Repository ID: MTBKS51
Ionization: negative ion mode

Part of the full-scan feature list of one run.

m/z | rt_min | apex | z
593.181 | 2.92 | 3.5e1 | -
132.870 | 2.92 | 7.1e0 | -
174.885 | 2.93 | 5.1e0 | -
227.142 | 2.94 | 1.0e1 | -
448.099 | 2.95 | 2.4e1 | -
601.894 | 2.96 | 7.8e0 | -
466.027 | 2.97 | 3.9e1 | -
359.024 | 2.97 | 1.7e1 | -
290.992 | 2.97 | 1.3e1 | -
184.871 | 2.97 | 9.1e0 | -
829.043 | 2.98 | 2.7e1 | -
116.928 | 2.98 | 2.6e1 | -
406.021 | 2.98 | 4.1e0 | -
600.073 | 2.99 | 2.3e1 | -
472.151 | 2.99 | 1.9e1 | -
627.024 | 2.99 | 1.1e1 | -
432.002 | 3.00 | 2.1e1 | -
117.932 | 3.00 | 8.1e0 | -
102.948 | 3.02 | 1.6e1 | -
322.095 | 3.03 | 1.6e1 | -
457.140 | 3.03 | 1.2e1 | -
265.076 | 3.03 | 4.1e0 | -
206.972 | 3.04 | 1.2e1 | -
147.893 | 3.04 | 6.1e0 | -
151.901 | 3.04 | 3.0e0 | -
146.946 | 3.04 | 8.1e0 | -
611.157 | 3.05 | 1.8e1 | -
103.921 | 3.05 | 1.0e1 | -
600.094 | 3.07 | 8.4e0 | -
115.919 | 3.07 | 8.1e0 | -
101.946 | 3.07 | 3.0e0 | -
190.925 | 3.08 | 6.1e0 | -
621.195 | 3.10 | 4.1e0 | -
262.865 | 3.10 | 6.1e0 | -
489.995 | 3.12 | 7.4e0 | -
279.979 | 3.13 | 2.0e0 | -
152.893 | 3.14 | 1.2e1 | -
113.028 | 3.14 | 4.1e0 | -
118.994 | 3.14 | 4.1e0 | -
377.058 | 3.17 | 3.0e1 | -
654.165 | 3.18 | 1.4e1 | -
103.922 | 3.18 | 1.1e1 | -
306.079 | 3.19 | 1.3e1 | -
159.897 | 3.19 | 6.1e0 | -
373.039 | 3.20 | 1.3e1 | -
115.924 | 3.20 | 5.1e0 | -
101.946 | 3.20 | 4.6e0 | -
116.929 | 3.22 | 2.2e1 | -
191.032 | 3.22 | 1.2e1 | -
135.046 | 3.23 | 1.9e1 | -
204.085 | 3.23 | 1.4e1 | -
278.974 | 3.23 | 5.5e0 | -
183.019 | 3.24 | 1.8e1 | -
620.000 | 3.24 | 4.1e0 | -
134.984 | 3.26 | 9.1e0 | -
193.054 | 3.26 | 2.3e1 | -
265.080 | 3.27 | 6.1e0 | -
102.950 | 3.29 | 1.9e1 | -
222.087 | 3.29 | 8.1e0 | -
190.929 | 3.31 | 6.1e0 | -
190.059 | 3.31 | 4.1e0 | -
103.917 | 3.32 | 1.3e1 | -
118.993 | 3.32 | 7.1e0 | -
209.050 | 3.36 | 1.7e1 | -
565.039 | 3.37 | 1.0e1 | -
1008.208 | 3.38 | 4.2e1 | -
594.034 | 3.38 | 2.4e1 | -
116.932 | 3.38 | 2.3e1 | -
1435.297 | 3.39 | 4.5e1 | -
821.200 | 3.40 | 3.9e1 | -
1047.010 | 3.41 | 4.3e1 | -
934.089 | 3.41 | 4.3e1 | -
935.078 | 3.41 | 3.9e1 | -
1093.076 | 3.41 | 3.7e1 | -
465.062 | 3.41 | 3.3e1 | -
194.931 | 3.41 | 2.9e1 | -
448.571 | 3.41 | 2.7e1 | -
449.857 | 3.41 | 1.6e1 | -
597.943 | 3.42 | 3.4e1 | -
547.985 | 3.42 | 2.8e1 | -
489.039 | 3.42 | 1.8e1 | -
614.037 | 3.42 | 1.0e1 | -
372.045 | 3.42 | 3.3e1 | -
600.949 | 3.42 | 1.8e1 | -
226.887 | 3.42 | 1.3e1 | -
541.991 | 3.43 | 2.3e1 | -
152.895 | 3.43 | 2.1e1 | -
183.019 | 3.44 | 1.7e1 | -
784.157 | 3.47 | 3.2e1 | 1
103.927 | 3.47 | 9.1e0 | -
178.981 | 3.48 | 1.2e1 | -
551.181 | 3.48 | 3.1e1 | -
102.947 | 3.50 | 1.3e1 | -
497.057 | 3.52 | 4.1e0 | -
429.144 | 3.53 | 3.5e1 | -
112.987 | 3.53 | 5.1e0 | -
771.209 | 3.53 | 1.1e1 | -
1216.409 | 3.53 | 1.1e1 | 2
138.054 | 3.53 | 9.0e0 | -
481.054 | 3.53 | 5.1e0 | -
